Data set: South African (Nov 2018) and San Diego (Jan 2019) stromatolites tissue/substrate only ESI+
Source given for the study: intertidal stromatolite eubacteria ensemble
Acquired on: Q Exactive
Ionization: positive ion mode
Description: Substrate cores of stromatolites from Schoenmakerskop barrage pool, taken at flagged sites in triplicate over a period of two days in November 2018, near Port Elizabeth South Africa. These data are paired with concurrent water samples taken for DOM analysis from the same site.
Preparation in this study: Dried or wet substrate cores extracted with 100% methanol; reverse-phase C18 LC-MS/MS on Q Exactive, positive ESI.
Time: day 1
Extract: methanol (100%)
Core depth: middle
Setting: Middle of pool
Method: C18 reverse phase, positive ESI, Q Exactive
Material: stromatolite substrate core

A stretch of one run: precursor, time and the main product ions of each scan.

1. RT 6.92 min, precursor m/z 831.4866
**> 70 %** 831.4871
**10–30 %** 324.2147 471.2816
**≤ 10 %** 188.0682 211.1304 247.8771 325.1534 369.1802 383.1924 401.2029 526.8231 535.9835

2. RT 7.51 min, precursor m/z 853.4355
**> 70 %** 220.0344
**30–70 %** 785.4446
**10–30 %** 134.0189 232.1285 377.1448 383.1562 475.2507 564.3021 610.3815 643.3096
**≤ 10 %** 78.8932 176.9365 210.0485 214.7850 273.0087 333.1194 386.2013 403.1071 485.2236 665.2919 763.3962

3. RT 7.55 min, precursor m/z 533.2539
**> 70 %** 515.2431 533.2540
**10–30 %** 500.2233
**≤ 10 %** 381.0838 451.0414 479.5751 485.1900 487.2506 527.4294

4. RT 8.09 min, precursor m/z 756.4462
**> 70 %** 756.4466
**10–30 %** 444.2544 626.3838
**≤ 10 %** 91.8630 191.0408 205.1196 270.9397 297.0403 318.1437 336.8008 443.8747 594.3599

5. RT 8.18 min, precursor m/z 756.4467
**> 70 %** 756.4472
**10–30 %** 444.2540 626.3844
**≤ 10 %** 153.0518 204.0816 205.1198 246.0923 316.1711 335.1825 371.2566 387.2492 416.2227 430.2384 566.3657 576.3484 594.3577 596.3739 608.3741 706.4105

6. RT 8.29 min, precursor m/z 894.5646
**> 70 %** 510.4873 540.2440
**30–70 %** 528.4983 539.2411
**10–30 %** 266.2839 284.2946 894.5548
**≤ 10 %** 81.0700 85.0518 97.1011 109.1011 244.2274 254.2825 492.4747 615.2597 616.2593 671.4634 749.8500

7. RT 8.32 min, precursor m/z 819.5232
**> 70 %** 819.5190
**30–70 %** 347.2193
**10–30 %** 228.0507 256.0449
**≤ 10 %** 91.8696 102.8598 174.9863 495.2947 657.4553 802.0930

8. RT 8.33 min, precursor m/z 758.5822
**> 70 %** 184.0730
**30–70 %** 671.5197
**10–30 %** 86.0964 603.5343 758.5869
**≤ 10 %** 94.8894 499.9878 684.5507

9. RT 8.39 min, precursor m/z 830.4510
**> 70 %** 184.0732
**30–70 %** 830.4520
**10–30 %** 86.0965 185.0767
**≤ 10 %** 186.0781 187.0789 260.0846 628.3848

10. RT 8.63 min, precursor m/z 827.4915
**> 70 %** 827.4918
**10–30 %** 311.1362 397.1730
**≤ 10 %** 142.0627 188.0680 222.1104 283.1407 334.2354 369.1785 387.1886 464.2519 481.3031 509.2980 510.2566 567.3398 576.3768 622.3831 634.4155 657.3254 680.4232 769.4494 799.4979

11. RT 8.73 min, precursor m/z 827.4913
**> 70 %** 827.4926
**10–30 %** 397.1732 657.3272
**≤ 10 %** 146.9967 166.0901 188.0677 220.9990 222.1086 311.1365 369.1784 481.3038 509.2982 510.2574 622.3743 769.4538

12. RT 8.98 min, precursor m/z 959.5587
**> 70 %** 639.2302 959.5681
**30–70 %** 607.2023
**10–30 %** 444.2125 495.2917 563.2130 589.1911 621.2195 657.3455 681.2416 705.3442
**≤ 10 %** 85.0284 90.9506 91.8694 97.0282 199.8862 261.9787 347.0929 405.1371 579.2056 649.2361 926.4650

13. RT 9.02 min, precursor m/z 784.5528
**> 70 %** 784.5511
**30–70 %** 184.0726 608.5214
**10–30 %** 697.5338
**≤ 10 %** 275.8150

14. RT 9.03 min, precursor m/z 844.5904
**> 70 %** 723.5154
**10–30 %** 347.2188 727.5122 757.5178 844.5879
**≤ 10 %** 135.8221 161.0365 441.2585 459.2710 626.1164 699.5126

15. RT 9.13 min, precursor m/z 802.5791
**> 70 %** 184.0731 715.5107
**10–30 %** 86.0965 347.2196 802.5862
**≤ 10 %** 99.0246 124.9996 128.8879 399.6761 459.2732 561.4109 610.2992 681.5391 699.5190

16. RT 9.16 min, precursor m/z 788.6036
**> 70 %** 236.1490 788.6024
**30–70 %** 524.3577
**10–30 %** 144.1021 482.3845 500.3937 506.3464
**≤ 10 %** 83.0855 84.0810 85.0282 95.0855 102.0552 162.1121 165.1271 184.0726 289.2169

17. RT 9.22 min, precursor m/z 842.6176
**> 70 %** 184.0733
**10–30 %** 86.0966 289.2162 339.2893 645.5073
**≤ 10 %** 83.0856 91.8703 109.1008 111.1390 124.9998 165.1271 261.2209 307.2265 341.4083 363.2534 383.1599 384.1611 496.2411 497.2448 627.4947 644.3155 824.5768

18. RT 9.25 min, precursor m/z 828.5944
**> 70 %** 741.5266
**10–30 %** 347.2193 828.5942
**≤ 10 %** 85.0284 113.0597 459.2724 587.4274 685.5005 725.5310 769.5219

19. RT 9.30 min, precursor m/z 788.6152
**> 70 %** 236.1492 788.6082
**30–70 %** 524.3593
**10–30 %** 144.1021 482.3835 500.3927 506.3476
**≤ 10 %** 89.9089 111.0420 135.1399 162.1118 178.9374 184.0727 242.9251 289.2152 466.5373 468.0886 613.6672 663.9812

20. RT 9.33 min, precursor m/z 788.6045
**> 70 %** 236.1492 788.6042
**30–70 %** 524.3574
**10–30 %** 144.1015 500.3941 506.3488
**≤ 10 %** 77.1086 80.9034 81.0696 84.0809 93.9674 121.1028 162.1126 165.1270 184.0736 268.9139 289.2160 436.8930 482.3837 701.5690

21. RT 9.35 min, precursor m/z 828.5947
**> 70 %** 741.5269
**10–30 %** 329.2083 725.5324 828.5939
**≤ 10 %** 85.0285 113.0596 184.0730 347.2191 417.2964 459.2719 723.5148 769.5198

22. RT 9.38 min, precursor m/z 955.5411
**> 70 %** 555.1875 627.2086
**30–70 %** 513.1769 523.1556 572.1888 645.2188
**10–30 %** 677.2449
**≤ 10 %** 551.1921 573.1955 586.6113 595.1863

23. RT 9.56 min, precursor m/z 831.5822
**> 70 %** 184.0732 831.5792
**10–30 %** 86.0965 185.0763
**≤ 10 %** 86.0716 111.9176 179.1323 221.9222 463.7510 650.1671 746.9364 787.5466 813.5721

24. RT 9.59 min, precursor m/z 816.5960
**> 70 %** 729.5278
**10–30 %** 347.2194 816.5915
**≤ 10 %** 85.0284 122.1513 149.1329 182.9569 349.8234 357.0616 361.2726 668.3093 711.5176

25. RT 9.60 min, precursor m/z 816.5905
**> 70 %** 729.5261
**10–30 %** 347.2205 816.5964
**≤ 10 %** 92.0572 93.8667 95.0851 214.1683 345.9697 466.1553

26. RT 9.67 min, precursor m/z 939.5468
**> 70 %** 556.1949
**30–70 %** 629.2242
**10–30 %** 497.1812
**≤ 10 %** 524.1700 569.2023 661.2502

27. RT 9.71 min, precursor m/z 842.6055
**> 70 %** 755.5427
**10–30 %** 184.0736 289.2159 290.2193 341.3066 347.2196 630.5127 648.5233 842.6135
**≤ 10 %** 165.1281 242.1815 310.1983 620.8659

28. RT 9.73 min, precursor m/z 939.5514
**> 70 %** 556.1948
**30–70 %** 629.2239
**10–30 %** 497.1830
**≤ 10 %** 496.1713 524.1641 569.2059 574.2088 577.5756 590.0255 597.2106 629.1205 661.2459 780.7112

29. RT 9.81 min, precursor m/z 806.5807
**> 70 %** 806.5886
**10–30 %** 236.1488 335.2574 788.6022
**≤ 10 %** 81.0703 91.8633 93.0700 100.1119 144.1025 405.2191

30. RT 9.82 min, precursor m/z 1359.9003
**> 70 %** 539.2415
**30–70 %** 540.2443
**10–30 %** 894.5562
**≤ 10 %** 80.9201 88.9587 90.1061 108.8465 130.9348 155.8707 282.7568 511.2022 615.2593 616.2647 762.8376 893.5491 950.1568

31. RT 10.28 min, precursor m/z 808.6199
**> 70 %** 236.1494 790.6182
**10–30 %** 144.1018 484.4000 502.4116 506.3488 524.3577
**≤ 10 %** 81.0701 84.0808 90.0707 109.1009 113.0597 162.1131 165.1273 289.2175 335.2584 337.2755 418.3963 499.4224 617.9998 668.0433 790.4707

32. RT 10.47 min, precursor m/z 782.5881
**> 70 %** 782.5922
**10–30 %** 236.1495 325.2743
**≤ 10 %** 81.0701 93.0705 95.0858 121.1010 144.1025 182.9519 335.2592 502.9357 526.8312 585.4864 648.9103

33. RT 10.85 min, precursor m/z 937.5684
**> 70 %** 617.2599
**10–30 %** 529.2439 895.5641
**≤ 10 %** 136.0463 282.1376 297.1610 338.6618 513.2496 544.2300 557.2413 585.2323 589.2699 849.0782

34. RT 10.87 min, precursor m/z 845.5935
**> 70 %** 845.5932
**10–30 %** 567.2944 801.5665 827.5812
**≤ 10 %** 103.0264 120.0577 351.3335 549.2880 557.8682 758.5541 797.8938

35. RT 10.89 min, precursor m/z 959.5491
**> 70 %** 545.2158
**30–70 %** 649.2274 681.2520 959.5487
**10–30 %** 563.2279 599.2491 605.2385
**≤ 10 %** 305.0535 502.2012 517.2267 523.2297 527.2052 530.1928 543.1964 544.2029 567.2229 571.1957 577.2422 587.2257 589.2057 631.2120 910.2200

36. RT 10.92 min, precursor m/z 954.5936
**> 70 %** 617.2599
**10–30 %** 529.2523 557.2367
**≤ 10 %** 110.0149 194.1764 298.1651 432.3081 544.2291 585.2348 589.2650 602.2407 814.8295 895.5522

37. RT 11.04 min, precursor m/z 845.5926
**> 70 %** 845.5925
**10–30 %** 801.5695 827.5802
**≤ 10 %** 183.9402 193.8977 248.7614 250.0917 404.0431 444.3112 451.2834 463.2507 477.2563 489.2650 549.3182 551.3022 577.3183 584.5171 657.9390 746.5991 773.5734 799.5835

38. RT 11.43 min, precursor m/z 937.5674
**> 70 %** 404.1969 492.2129 627.2437
**30–70 %** 523.2344 599.2499 659.2721
**10–30 %** 253.1336 400.1651 432.1929 460.1860
**≤ 10 %** 83.0858 239.1175 283.1064 389.1735 431.1812 505.2183 507.2005 539.2298 567.2266 609.2316 743.0449 837.6964

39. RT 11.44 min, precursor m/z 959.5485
**> 70 %** 621.2312
**30–70 %** 545.2148 649.2255
**10–30 %** 577.2422 927.5140
**≤ 10 %** 80.9982 117.0757 527.2040 529.9288 571.8605 891.0959 899.5315

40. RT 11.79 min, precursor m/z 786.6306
**> 70 %** 124.0868
**30–70 %** 699.5529 786.6209
**10–30 %** 712.5874
**≤ 10 %** 85.0285 113.0596 417.2982 560.4468

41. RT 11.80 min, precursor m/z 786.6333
**> 70 %** 124.0868
**30–70 %** 699.5526
**10–30 %** 786.6218
**≤ 10 %** 113.0598 395.3201 417.2957 712.5852

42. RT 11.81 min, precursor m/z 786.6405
**> 70 %** 124.0868
**30–70 %** 699.5533
**≤ 10 %** 113.0592 123.0918 417.2977 712.5840

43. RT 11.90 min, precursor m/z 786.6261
**> 70 %** 699.5520
**30–70 %** 786.6207
**10–30 %** 124.0869 417.2974 712.5854
**≤ 10 %** 85.0285 109.8746 113.0592 215.0260 358.3621 395.3159 497.8782

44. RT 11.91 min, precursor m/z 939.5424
**> 70 %** 574.2415
**10–30 %** 469.1864 501.2127 524.1994 541.2073 542.2111 573.2347 660.2443 661.2463
**≤ 10 %** 121.8547 143.9858 398.8571 523.1963 525.2161 601.2296 629.2238 633.2535 852.5464

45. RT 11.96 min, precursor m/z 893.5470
**> 70 %** 539.2410
**10–30 %** 614.2378 615.2433
**≤ 10 %** 481.1854 482.1913 510.2020 555.2229 589.1600 893.5516

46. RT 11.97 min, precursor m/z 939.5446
**> 70 %** 574.2405
**30–70 %** 661.2442
**10–30 %** 469.1881 501.2149 524.2017 541.2075 542.2118 573.2344 660.2401 852.5329
**≤ 10 %** 86.9634 179.8280 407.7124 523.1973 526.7498 601.2340

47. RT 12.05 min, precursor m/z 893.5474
**> 70 %** 539.2411
**10–30 %** 482.1895 614.2372 615.2412
**≤ 10 %** 481.1864 510.2010 555.2202 893.5562

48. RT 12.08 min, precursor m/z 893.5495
**> 70 %** 539.2411
**10–30 %** 614.2364 615.2419
**≤ 10 %** 481.1852 482.1907 510.2004 538.2314 555.2213 893.5553

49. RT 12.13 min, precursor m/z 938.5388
**> 70 %** 601.2288
**30–70 %** 525.2125
**10–30 %** 513.1783 555.1867 573.2378 628.2188 660.2437
**≤ 10 %** 166.9528 304.3449 324.9880 701.4477 859.2388 936.7814

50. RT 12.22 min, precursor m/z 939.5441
**> 70 %** 602.2318
**30–70 %** 601.2292
**10–30 %** 514.1777 525.2134 526.2158 555.1875 556.1900 629.2252
**≤ 10 %** 469.1866 470.1891 513.1764 528.1949 543.2246 574.2425 586.2050 587.2119 628.2151 660.2438 661.2462 880.5300

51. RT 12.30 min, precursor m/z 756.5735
**> 70 %** 669.5056
**30–70 %** 756.5745
**10–30 %** 682.5363
**≤ 10 %** 85.0282 113.0596 141.8198 146.0704 346.1217 391.2813 413.2667 697.5563 726.0563

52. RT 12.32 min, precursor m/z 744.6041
**> 70 %** 458.3836 744.6111
**30–70 %** 657.5052
**≤ 10 %** 75.0443 83.0856 85.0284 144.1021 162.1130 389.2646 413.9223 460.4009 655.7063 670.5423

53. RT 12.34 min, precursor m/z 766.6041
**> 70 %** 679.5266
**30–70 %** 236.1488 692.5587
**10–30 %** 237.1536 238.1541 501.3978 502.4007
**≤ 10 %** 77.9930 82.9962 88.1138 144.1021 228.0501 265.7388 483.3867 484.3896 500.3919 726.6449

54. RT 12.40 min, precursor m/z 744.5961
**> 70 %** 458.3838 744.6053
**30–70 %** 657.5065
**10–30 %** 460.3983 670.5446
**≤ 10 %** 91.1065 113.0599 113.0807 144.1022 162.1123 187.9194 236.1499 290.8268 489.9461 530.9998 684.5141

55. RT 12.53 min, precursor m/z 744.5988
**> 70 %** 458.3834 460.3987 657.5060
**10–30 %** 670.5381 685.5581
**≤ 10 %** 126.1351 137.0691 144.1022 367.2304 453.0996

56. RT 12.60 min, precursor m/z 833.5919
**> 70 %** 833.5921
**10–30 %** 789.5683 815.5778
**≤ 10 %** 144.0159 274.9264 348.0301 373.2759 577.0452

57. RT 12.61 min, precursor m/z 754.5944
**> 70 %** 667.5267
**30–70 %** 680.5599 754.6000
**≤ 10 %** 216.9576 236.1503 446.5234

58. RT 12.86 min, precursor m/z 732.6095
**> 70 %** 446.3838 732.6113
**30–70 %** 645.5043
**≤ 10 %** 144.1021 524.6286 631.9534 658.5335

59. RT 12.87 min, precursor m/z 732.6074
**> 70 %** 446.3838 732.6113
**30–70 %** 645.5045
**≤ 10 %** 85.0294 123.9939 133.1016 144.1019 162.1122 658.5383

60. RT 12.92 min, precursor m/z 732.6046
**> 70 %** 446.3835 732.6102
**30–70 %** 645.5059
**10–30 %** 658.5367
**≤ 10 %** 85.0284 85.1013 113.0597 144.1022 162.1128

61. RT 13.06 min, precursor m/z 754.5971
**> 70 %** 667.5263
**30–70 %** 680.5554 754.5997
**10–30 %** 252.1435
**≤ 10 %** 104.1072 118.0860 449.8787 490.3732 501.5911 543.7535 615.0055

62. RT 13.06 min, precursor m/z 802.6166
**> 70 %** 140.0680 681.5419
**30–70 %** 802.6092
**10–30 %** 339.2881 341.3039 417.2968 715.5461
**≤ 10 %** 158.1573 170.8316 201.2249 363.9238 514.1378 605.5472 740.6095

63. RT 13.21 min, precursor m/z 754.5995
**> 70 %** 667.5264 754.6027
**30–70 %** 680.5579
**10–30 %** 104.1070 252.1441
**≤ 10 %** 152.9550 276.0417 320.8566 326.8351 485.2318 516.3878 526.2054 526.3058
